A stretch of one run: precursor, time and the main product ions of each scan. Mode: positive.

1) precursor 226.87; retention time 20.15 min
85.93 : 100; 100.02 : 9; 136.02 : 11; 143.10 : 20; 152.31 : 8; 159.01 : 10; 170.79 : 13; 180.92 : 53; 199.05 : 98; 209.04 : 48; 210.19 : 17; 211.06 : 12; 214.77 : 8; 227.22 : 8

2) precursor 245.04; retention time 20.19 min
69.87 : 16; 70.69 : 3; 120.05 : 94; 200.05 : 13; 216.95 : 100; 227.83 : 4

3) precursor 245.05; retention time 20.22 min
70.03 : 23; 103.06 : 4; 120.09 : 70; 171.91 : 8; 199.26 : 4; 199.99 : 19; 216.97 : 100; 218.00 : 6; 228.22 : 4

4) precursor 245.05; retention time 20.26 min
69.95 : 28; 120.06 : 44; 171.05 : 3; 172.21 : 4; 188.66 : 3; 199.88 : 3; 216.22 : 3; 216.99 : 100; 228.16 : 4

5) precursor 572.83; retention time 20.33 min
318.63 : 22; 329.01 : 92; 341.46 : 14; 342.72 : 12; 344.60 : 20; 345.71 : 86; 346.52 : 100; 369.58 : 46; 416.08 : 14; 476.09 : 11; 491.64 : 14; 527.20 : 46; 543.06 : 11; 544.25 : 14

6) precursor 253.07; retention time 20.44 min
124.05 : 23; 126.05 : 100; 152.22 : 11; 166.11 : 77; 192.20 : 3; 209.08 : 65; 210.08 : 26

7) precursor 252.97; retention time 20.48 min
124.09 : 25; 125.37 : 3; 126.03 : 100; 152.29 : 8; 165.46 : 4; 166.14 : 84; 209.09 : 69; 210.10 : 15

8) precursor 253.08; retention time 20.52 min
83.91 : 5; 124.14 : 21; 126.03 : 100; 152.08 : 7; 153.07 : 3; 166.12 : 75; 191.69 : 4; 209.03 : 38; 210.00 : 12; 224.87 : 4

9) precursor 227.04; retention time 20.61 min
85.91 : 78; 100.01 : 10; 117.08 : 12; 152.89 : 13; 158.50 : 12; 160.95 : 9; 166.88 : 9; 181.03 : 40; 182.00 : 10; 183.00 : 11; 197.11 : 11; 199.08 : 100; 208.97 : 73; 210.05 : 13

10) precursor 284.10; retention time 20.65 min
130.09 : 100; 132.09 : 36; 153.10 : 15; 159.16 : 3; 169.96 : 12; 239.04 : 7

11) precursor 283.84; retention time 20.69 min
130.10 : 100; 132.08 : 31; 153.02 : 21; 155.13 : 4; 169.98 : 11; 238.81 : 4; 266.99 : 3

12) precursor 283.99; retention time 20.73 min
130.05 : 100; 132.09 : 33; 152.99 : 11; 169.98 : 10; 238.93 : 4

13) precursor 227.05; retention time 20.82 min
69.64 : 6; 86.01 : 56; 135.79 : 14; 142.75 : 7; 152.85 : 21; 158.79 : 9; 171.06 : 9; 180.99 : 49; 182.82 : 20; 198.35 : 9; 199.06 : 98; 209.07 : 100; 210.05 : 18; 227.05 : 23

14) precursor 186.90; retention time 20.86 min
87.04 : 14; 88.94 : 24; 114.85 : 21; 128.96 : 74; 130.89 : 16; 135.62 : 24; 143.50 : 15; 146.65 : 30; 154.14 : 14; 158.87 : 43; 163.77 : 83; 170.34 : 15; 181.59 : 100; 186.73 : 18

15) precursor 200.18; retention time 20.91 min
70.72 : 5; 107.88 : 11; 110.75 : 5; 115.26 : 5; 130.95 : 7; 141.89 : 6; 154.02 : 12; 158.86 : 92; 170.06 : 8; 171.06 : 25; 175.98 : 24; 176.64 : 100; 177.83 : 10; 181.31 : 12

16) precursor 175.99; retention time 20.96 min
118.08 : 57; 130.02 : 11; 157.27 : 4; 157.95 : 100

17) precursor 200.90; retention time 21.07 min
100.88 : 6; 110.80 : 11; 126.08 : 6; 128.13 : 5; 128.83 : 100; 146.52 : 24; 168.00 : 4; 169.07 : 4; 172.87 : 4; 176.77 : 8; 182.88 : 31

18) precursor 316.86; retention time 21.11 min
129.99 : 26; 215.20 : 54; 232.11 : 26; 260.68 : 50; 275.50 : 21; 277.75 : 23; 287.59 : 41; 288.77 : 33; 291.57 : 25; 292.71 : 100; 293.77 : 30; 298.32 : 43; 315.03 : 59; 316.88 : 29

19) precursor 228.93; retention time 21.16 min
86.82 : 5; 110.90 : 8; 128.87 : 71; 140.82 : 16; 145.85 : 6; 146.83 : 65; 169.24 : 15; 192.99 : 23; 199.03 : 5; 199.94 : 23; 201.02 : 6; 210.26 : 24; 210.90 : 100; 229.23 : 7

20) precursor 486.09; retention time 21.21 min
173.20 : 35; 174.10 : 40; 289.08 : 38; 306.11 : 100; 313.03 : 38; 334.14 : 56; 337.24 : 64; 370.57 : 35; 383.37 : 33; 422.79 : 50; 427.75 : 30; 445.44 : 80; 446.72 : 35; 462.60 : 65

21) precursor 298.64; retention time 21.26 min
123.97 : 19; 130.02 : 4; 175.11 : 3; 213.01 : 4; 214.98 : 3; 224.07 : 6; 240.99 : 100; 242.07 : 10; 251.62 : 3; 253.04 : 8; 254.57 : 4; 267.05 : 8; 270.44 : 9; 281.28 : 4

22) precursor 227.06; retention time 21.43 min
85.24 : 19; 85.95 : 64; 100.02 : 17; 116.96 : 6; 135.90 : 5; 152.94 : 9; 158.98 : 5; 167.08 : 6; 180.95 : 31; 181.94 : 12; 198.97 : 60; 208.02 : 5; 209.12 : 100; 209.85 : 11

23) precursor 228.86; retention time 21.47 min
85.95 : 6; 110.98 : 7; 128.64 : 29; 140.99 : 11; 146.81 : 33; 181.29 : 6; 186.88 : 11; 192.85 : 10; 200.01 : 7; 201.01 : 6; 203.63 : 6; 204.45 : 7; 210.79 : 100; 229.04 : 10

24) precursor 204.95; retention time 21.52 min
81.72 : 18; 84.04 : 18; 94.00 : 57; 109.81 : 26; 120.10 : 28; 121.00 : 23; 148.95 : 30; 160.00 : 26; 162.96 : 54; 176.76 : 100; 186.09 : 23; 189.71 : 38; 196.99 : 18; 205.06 : 42

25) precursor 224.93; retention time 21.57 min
120.78 : 17; 128.64 : 8; 140.86 : 14; 149.11 : 12; 164.84 : 100; 165.86 : 13; 178.74 : 14; 180.97 : 13; 182.97 : 14; 190.81 : 9; 196.98 : 60; 207.15 : 22; 210.17 : 42; 225.21 : 50

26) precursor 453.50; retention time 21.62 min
208.95 : 12; 210.03 : 8; 226.17 : 10; 335.96 : 19; 434.59 : 5; 435.28 : 100; 436.28 : 10; 453.39 : 4

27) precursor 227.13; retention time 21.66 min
85.96 : 100; 120.68 : 14; 136.12 : 13; 152.92 : 32; 158.56 : 12; 170.90 : 17; 180.55 : 18; 183.06 : 14; 194.45 : 17; 198.32 : 14; 199.16 : 74; 209.00 : 57; 210.06 : 32; 227.49 : 13

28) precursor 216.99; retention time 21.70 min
99.78 : 100; 117.99 : 11; 156.93 : 3; 174.92 : 25; 198.94 : 16

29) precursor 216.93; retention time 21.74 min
71.72 : 7; 98.89 : 8; 99.81 : 100; 117.99 : 17; 174.94 : 31; 198.95 : 5

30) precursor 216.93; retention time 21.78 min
71.82 : 6; 99.80 : 100; 118.01 : 20; 131.93 : 3; 174.91 : 26; 198.93 : 24

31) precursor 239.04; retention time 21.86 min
93.87 : 88; 143.85 : 97; 146.09 : 53; 151.01 : 59; 168.15 : 67; 178.86 : 29; 181.92 : 53; 190.01 : 100; 201.26 : 32; 211.06 : 63; 212.29 : 28; 219.92 : 35; 221.05 : 79; 224.06 : 36

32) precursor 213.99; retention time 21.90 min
140.83 : 8; 156.91 : 9; 157.81 : 100; 172.03 : 4; 185.03 : 3; 195.08 : 11; 196.11 : 38; 197.04 : 9; 214.19 : 4

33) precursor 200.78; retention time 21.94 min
110.92 : 16; 128.01 : 8; 128.82 : 100; 146.82 : 19; 152.82 : 3; 158.84 : 18; 172.34 : 4; 173.04 : 11; 176.15 : 5; 176.77 : 13; 182.87 : 44

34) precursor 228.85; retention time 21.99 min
101.04 : 9; 128.81 : 86; 140.82 : 14; 146.64 : 76; 171.70 : 8; 186.90 : 19; 192.83 : 27; 198.18 : 10; 199.94 : 43; 204.41 : 9; 210.32 : 45; 211.07 : 100; 213.81 : 10; 229.21 : 17

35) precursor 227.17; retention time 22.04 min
79.82 : 6; 85.97 : 65; 136.11 : 11; 142.93 : 10; 152.78 : 16; 158.86 : 23; 170.81 : 11; 181.03 : 45; 181.98 : 18; 184.32 : 9; 185.21 : 12; 199.07 : 70; 208.89 : 100; 210.51 : 8

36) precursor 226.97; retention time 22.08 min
86.00 : 98; 99.87 : 11; 136.20 : 11; 142.80 : 8; 152.35 : 12; 158.69 : 13; 170.94 : 9; 181.07 : 35; 182.29 : 16; 185.48 : 8; 199.07 : 100; 208.15 : 9; 209.05 : 90; 210.11 : 16

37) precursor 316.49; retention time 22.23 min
200.91 : 6; 217.07 : 10; 258.56 : 7; 259.35 : 7; 270.54 : 11; 273.07 : 12; 274.02 : 6; 284.03 : 12; 287.55 : 10; 288.95 : 8; 290.75 : 6; 299.03 : 14; 316.15 : 36; 316.77 : 100

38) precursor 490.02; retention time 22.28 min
275.24 : 35; 350.94 : 94; 356.60 : 42; 375.85 : 100; 394.26 : 35; 399.80 : 64; 405.16 : 42; 406.05 : 34; 418.60 : 38; 419.56 : 46; 444.91 : 40; 458.18 : 56; 470.49 : 45; 472.06 : 49

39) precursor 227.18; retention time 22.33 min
67.86 : 16; 85.99 : 100; 142.89 : 14; 152.92 : 14; 158.69 : 8; 167.96 : 6; 180.90 : 52; 182.55 : 19; 198.16 : 13; 199.12 : 62; 199.95 : 6; 209.04 : 65; 210.14 : 14; 223.86 : 5

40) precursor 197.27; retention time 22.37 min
113.00 : 35; 123.96 : 14; 135.05 : 13; 139.23 : 14; 155.11 : 18; 156.86 : 17; 161.06 : 16; 168.97 : 100; 169.99 : 15; 178.08 : 14; 179.06 : 35; 179.98 : 56; 182.22 : 38; 183.03 : 22

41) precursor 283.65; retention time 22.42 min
130.11 : 100; 131.24 : 8; 132.18 : 28; 152.93 : 6; 154.95 : 3; 169.48 : 4; 170.11 : 17; 238.88 : 18; 266.95 : 12

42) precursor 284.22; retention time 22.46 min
130.15 : 100; 132.05 : 23; 152.97 : 4; 170.02 : 17; 238.94 : 8; 266.89 : 12

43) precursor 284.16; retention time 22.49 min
130.06 : 100; 131.43 : 3; 132.04 : 23; 152.90 : 11; 155.05 : 4; 169.95 : 19; 238.85 : 8; 256.11 : 4; 266.81 : 7

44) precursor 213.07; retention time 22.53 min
72.01 : 12; 86.01 : 9; 139.99 : 7; 167.94 : 71; 184.98 : 100

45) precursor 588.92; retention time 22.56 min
298.28 : 37; 340.97 : 31; 379.88 : 28; 394.62 : 31; 395.63 : 43; 410.23 : 24; 473.00 : 13; 478.20 : 16; 509.11 : 25; 515.94 : 26; 545.22 : 95; 560.23 : 31; 570.09 : 26; 571.17 : 100

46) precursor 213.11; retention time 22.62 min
70.06 : 3; 72.02 : 6; 85.92 : 6; 140.04 : 11; 167.98 : 92; 185.01 : 100; 212.82 : 4

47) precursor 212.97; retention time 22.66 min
69.86 : 4; 72.03 : 13; 86.08 : 8; 113.92 : 4; 140.05 : 9; 157.00 : 4; 167.05 : 3; 167.94 : 69; 184.05 : 7; 185.01 : 100; 201.20 : 3

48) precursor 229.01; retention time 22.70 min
83.02 : 16; 86.20 : 10; 128.81 : 74; 137.00 : 6; 140.80 : 11; 146.88 : 100; 159.09 : 15; 181.27 : 6; 192.96 : 35; 199.96 : 28; 201.06 : 17; 210.51 : 64; 211.13 : 55; 229.16 : 69

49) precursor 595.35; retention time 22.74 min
269.12 : 27; 372.42 : 7; 412.85 : 4; 418.94 : 5; 465.26 : 5; 494.27 : 10; 508.03 : 16; 522.28 : 9; 559.17 : 31; 577.41 : 100; 578.33 : 23

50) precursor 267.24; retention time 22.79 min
97.99 : 3; 125.90 : 5; 130.03 : 4; 138.09 : 15; 140.00 : 100; 166.11 : 86; 208.97 : 3; 210.03 : 28; 220.78 : 5; 223.06 : 39; 248.06 : 3; 248.91 : 13

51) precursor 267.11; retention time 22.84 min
137.95 : 22; 139.95 : 100; 152.06 : 3; 166.11 : 65; 210.02 : 11; 222.99 : 48; 226.63 : 4; 248.26 : 7; 249.11 : 7; 267.17 : 9

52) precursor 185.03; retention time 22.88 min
68.99 : 37; 71.04 : 19; 79.20 : 11; 81.07 : 25; 86.11 : 8; 86.96 : 12; 98.84 : 100; 116.58 : 12; 138.88 : 39; 139.96 : 13; 157.14 : 13; 160.24 : 10; 161.65 : 38; 166.87 : 51

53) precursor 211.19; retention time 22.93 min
70.00 : 5; 85.78 : 2; 126.92 : 4; 137.93 : 2; 154.87 : 7; 163.78 : 2; 165.93 : 3; 167.35 : 1; 182.23 : 19; 183.10 : 19; 183.99 : 4; 193.11 : 7; 195.15 : 2; 211.16 : 100

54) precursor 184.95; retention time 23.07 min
56.95 : 3; 68.89 : 30; 70.90 : 21; 78.79 : 5; 80.99 : 22; 86.87 : 13; 98.91 : 100; 116.61 : 7

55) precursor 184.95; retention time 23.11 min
59.15 : 5; 68.86 : 27; 71.01 : 16; 80.95 : 29; 87.04 : 15; 98.87 : 100; 139.92 : 3

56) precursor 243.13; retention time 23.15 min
171.38 : 6; 172.05 : 70; 172.93 : 15; 174.06 : 17; 188.52 : 4; 189.71 : 11; 199.90 : 89; 200.94 : 7; 212.88 : 6; 216.06 : 100; 217.26 : 9; 217.98 : 5; 238.52 : 4; 243.18 : 48

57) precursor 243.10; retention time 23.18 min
172.11 : 93; 173.19 : 8; 174.11 : 10; 175.30 : 7; 186.97 : 4; 190.06 : 12; 199.10 : 4; 199.95 : 100; 201.03 : 11; 206.47 : 4; 216.06 : 95; 217.03 : 9; 217.88 : 6; 243.15 : 40

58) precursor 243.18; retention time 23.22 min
172.06 : 100; 173.08 : 3; 174.06 : 9; 190.03 : 18; 191.01 : 5; 199.22 : 7; 199.92 : 65; 200.95 : 10; 212.56 : 4; 215.22 : 4; 216.08 : 67; 217.10 : 7; 217.93 : 18; 243.09 : 34

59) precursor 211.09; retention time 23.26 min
70.01 : 20; 85.95 : 32; 98.05 : 3; 126.83 : 9; 137.53 : 4; 138.18 : 5; 155.02 : 17; 165.99 : 8; 181.96 : 5; 183.03 : 100; 192.97 : 12; 194.04 : 19; 194.85 : 5; 211.20 : 8

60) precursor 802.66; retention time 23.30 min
514.94 : 84; 571.00 : 41; 618.56 : 50; 634.11 : 33; 649.43 : 37; 657.09 : 35; 666.12 : 35; 713.96 : 100; 733.65 : 42; 739.16 : 45; 765.62 : 41; 773.16 : 93; 783.45 : 63; 784.35 : 82

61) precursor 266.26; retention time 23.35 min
130.31 : 24; 132.87 : 21; 160.91 : 36; 181.08 : 28; 187.10 : 45; 194.08 : 25; 209.22 : 29; 224.10 : 76; 238.27 : 21; 246.98 : 37; 247.92 : 54; 249.23 : 81; 250.35 : 36; 266.14 : 100

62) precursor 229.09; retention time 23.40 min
86.98 : 15; 100.67 : 25; 110.79 : 9; 128.85 : 51; 140.91 : 18; 146.79 : 79; 182.01 : 16; 183.09 : 9; 193.08 : 15; 200.23 : 16; 209.88 : 12; 210.89 : 100; 211.95 : 9; 229.15 : 41

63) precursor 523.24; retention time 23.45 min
237.08 : 13; 357.31 : 15; 377.74 : 8; 394.23 : 64; 395.12 : 18; 407.19 : 18; 410.10 : 12; 416.24 : 9; 422.08 : 100; 423.19 : 21; 434.29 : 10; 465.06 : 10; 505.09 : 15; 523.29 : 29

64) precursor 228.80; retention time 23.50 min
86.06 : 26; 127.23 : 12; 128.70 : 42; 146.19 : 8; 146.80 : 34; 170.97 : 8; 183.83 : 8; 186.79 : 30; 193.10 : 17; 200.21 : 28; 204.61 : 7; 210.24 : 23; 211.05 : 100; 228.44 : 36

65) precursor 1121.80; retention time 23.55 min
570.79 : 7; 646.00 : 5; 655.24 : 5; 667.26 : 4; 678.05 : 11; 766.03 : 12; 766.63 : 4; 778.15 : 16; 789.95 : 10; 858.20 : 6; 877.83 : 38; 890.03 : 28; 961.24 : 13; 990.11 : 100

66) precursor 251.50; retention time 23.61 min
184.68 : 4; 191.07 : 3; 192.15 : 5; 194.70 : 4; 204.65 : 5; 206.16 : 3; 209.06 : 14; 210.28 : 3; 224.12 : 8; 231.78 : 4; 233.00 : 14; 234.03 : 8; 237.56 : 5; 251.19 : 100

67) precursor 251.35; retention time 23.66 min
142.91 : 7; 170.10 : 7; 171.54 : 7; 181.14 : 7; 204.15 : 7; 205.05 : 7; 208.53 : 6; 220.21 : 7; 223.17 : 16; 224.03 : 11; 233.02 : 28; 234.06 : 17; 236.13 : 11; 251.19 : 100

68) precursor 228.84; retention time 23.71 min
85.99 : 14; 128.82 : 64; 140.94 : 25; 146.77 : 100; 181.75 : 14; 185.71 : 10; 186.95 : 17; 192.97 : 15; 199.87 : 23; 201.06 : 10; 204.02 : 25; 209.12 : 14; 210.77 : 96; 229.16 : 23

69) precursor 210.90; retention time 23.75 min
69.97 : 17; 85.96 : 25; 126.83 : 7; 138.14 : 8; 153.94 : 4; 154.82 : 14; 167.04 : 4; 174.95 : 6; 182.21 : 12; 183.05 : 100; 192.92 : 9; 194.07 : 30; 196.21 : 7; 211.21 : 7

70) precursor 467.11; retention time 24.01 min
178.04 : 42; 226.97 : 86; 263.23 : 19; 279.31 : 19; 305.17 : 100; 312.11 : 32; 324.32 : 25; 351.03 : 99; 354.08 : 54; 381.95 : 64; 396.16 : 50; 421.19 : 84; 423.74 : 27; 449.34 : 95

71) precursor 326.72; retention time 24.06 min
156.27 : 32; 194.98 : 100; 210.90 : 24; 215.07 : 25; 217.62 : 34; 274.30 : 38; 280.16 : 45; 280.95 : 25; 282.17 : 25; 284.14 : 33; 298.03 : 25; 299.10 : 62; 309.04 : 98; 316.03 : 29

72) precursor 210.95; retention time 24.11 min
69.94 : 41; 86.00 : 43; 125.12 : 4; 126.86 : 6; 138.12 : 7; 154.96 : 8; 166.15 : 11; 167.00 : 7; 174.73 : 4; 178.12 : 6; 182.05 : 7; 182.98 : 100; 192.75 : 18; 194.07 : 38

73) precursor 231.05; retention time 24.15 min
85.88 : 7; 112.93 : 7; 113.84 : 100; 118.21 : 4; 153.73 : 4; 174.93 : 18; 188.08 : 6; 213.06 : 13; 231.13 : 8

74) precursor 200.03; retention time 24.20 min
85.88 : 14; 120.89 : 8; 121.96 : 9; 157.27 : 11; 158.00 : 11; 158.82 : 69; 171.09 : 11; 172.01 : 14; 175.38 : 13; 176.50 : 100; 180.97 : 21; 193.44 : 10; 196.31 : 9; 200.27 : 13

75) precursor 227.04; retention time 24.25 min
85.99 : 85; 128.20 : 11; 136.02 : 12; 152.79 : 10; 154.09 : 11; 158.92 : 24; 169.08 : 11; 180.97 : 45; 182.03 : 26; 199.00 : 100; 208.37 : 10; 209.08 : 68; 210.15 : 11; 227.20 : 19

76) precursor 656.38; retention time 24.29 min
274.95 : 41; 388.16 : 62; 436.24 : 41; 469.93 : 37; 516.03 : 45; 520.22 : 100; 540.07 : 40; 559.18 : 60; 583.03 : 42; 586.25 : 76; 587.32 : 66; 612.45 : 79; 637.12 : 52; 638.04 : 85

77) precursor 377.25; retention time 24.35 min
288.69 : 15; 290.90 : 17; 303.06 : 16; 320.07 : 17; 327.73 : 20; 331.10 : 21; 333.96 : 22; 334.99 : 15; 344.76 : 14; 349.17 : 12; 350.27 : 13; 358.34 : 12; 360.24 : 19; 377.14 : 100

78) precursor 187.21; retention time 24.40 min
128.73 : 41; 135.74 : 19; 140.81 : 12; 142.86 : 15; 158.87 : 34; 159.74 : 14; 163.73 : 100; 168.85 : 28; 170.22 : 14; 172.85 : 22; 176.92 : 17; 180.83 : 39; 181.65 : 87; 186.91 : 22

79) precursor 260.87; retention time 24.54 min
119.96 : 100; 135.90 : 21; 170.09 : 14; 174.91 : 12; 187.35 : 23; 215.06 : 36; 216.09 : 15; 225.28 : 20; 228.06 : 11; 232.30 : 12; 233.07 : 71; 242.26 : 28; 243.33 : 15; 260.96 : 43

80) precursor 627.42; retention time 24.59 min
338.26 : 18; 370.86 : 17; 424.11 : 14; 476.06 : 20; 501.26 : 33; 502.87 : 16; 509.40 : 35; 539.01 : 12; 541.72 : 12; 549.38 : 37; 577.97 : 20; 600.60 : 16; 609.32 : 100; 627.06 : 24

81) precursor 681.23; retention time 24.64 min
220.76 : 25; 246.62 : 38; 353.24 : 28; 494.09 : 22; 511.13 : 100; 539.36 : 29; 544.94 : 29; 559.78 : 37; 565.52 : 24; 579.06 : 40; 595.35 : 27; 621.24 : 33; 652.84 : 97; 663.05 : 55

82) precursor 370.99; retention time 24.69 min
128.62 : 30; 195.00 : 18; 259.01 : 21; 313.23 : 19; 321.85 : 17; 335.15 : 20; 342.58 : 25; 344.15 : 19; 346.94 : 24; 352.04 : 100; 354.38 : 43; 355.12 : 29; 365.37 : 26; 371.33 : 27

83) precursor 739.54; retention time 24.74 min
242.90 : 36; 317.74 : 45; 454.27 : 88; 459.11 : 59; 498.85 : 90; 562.19 : 38; 598.37 : 35; 610.30 : 100; 627.69 : 32; 654.34 : 55; 671.05 : 54; 695.81 : 80; 711.60 : 30; 721.36 : 98

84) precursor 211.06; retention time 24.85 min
69.87 : 24; 85.92 : 37; 125.87 : 4; 127.02 : 10; 154.36 : 9; 155.11 : 9; 165.02 : 4; 165.94 : 4; 181.15 : 7; 182.16 : 5; 182.96 : 100; 192.99 : 37; 194.12 : 21; 211.19 : 6

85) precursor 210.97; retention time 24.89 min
69.16 : 7; 70.00 : 28; 85.93 : 42; 126.86 : 7; 138.03 : 11; 154.94 : 12; 165.17 : 6; 166.10 : 9; 178.25 : 10; 182.30 : 13; 183.06 : 100; 193.09 : 40; 194.20 : 22; 211.09 : 9

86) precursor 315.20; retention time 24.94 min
183.16 : 87; 184.08 : 6; 184.83 : 4; 200.02 : 3; 287.20 : 35; 288.21 : 6; 297.25 : 5; 315.11 : 100

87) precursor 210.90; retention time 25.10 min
70.06 : 32; 70.87 : 4; 85.92 : 30; 126.88 : 13; 128.90 : 4; 138.05 : 9; 149.26 : 5; 150.29 : 7; 155.09 : 13; 166.05 : 9; 183.04 : 100; 193.06 : 23; 194.07 : 30; 195.85 : 8

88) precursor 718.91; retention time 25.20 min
431.43 : 42; 475.98 : 46; 521.14 : 52; 528.44 : 36; 530.39 : 49; 560.12 : 100; 582.23 : 39; 598.13 : 43; 603.94 : 64; 605.33 : 38; 628.17 : 46; 674.18 : 59; 691.16 : 88; 707.62 : 49

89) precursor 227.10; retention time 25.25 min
85.94 : 28; 154.12 : 9; 181.94 : 94; 198.99 : 100

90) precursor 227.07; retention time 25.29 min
86.02 : 24; 154.11 : 6; 171.05 : 3; 180.99 : 6; 181.95 : 57; 199.04 : 100; 209.13 : 5

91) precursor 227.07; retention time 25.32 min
85.93 : 22; 153.85 : 8; 158.84 : 5; 181.36 : 17; 182.05 : 73; 199.03 : 100; 208.99 : 5; 226.96 : 4

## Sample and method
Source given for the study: lichen-associated bacterial communities
MS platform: Ion trap LC/MS Thermo
Study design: Extracts of bacteria associated with lichens were profiled by LC-MS in positive mode. The design has no explicit treatment groups; each run is a different isolate or community.
Preparation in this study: Bacterial extracts analysed by LC-MS on a Thermo ion trap instrument in positive ionisation mode.
Method: positive mode, ion trap LC-MS
Project: lichen-associated bacterial communities extracts positive mode
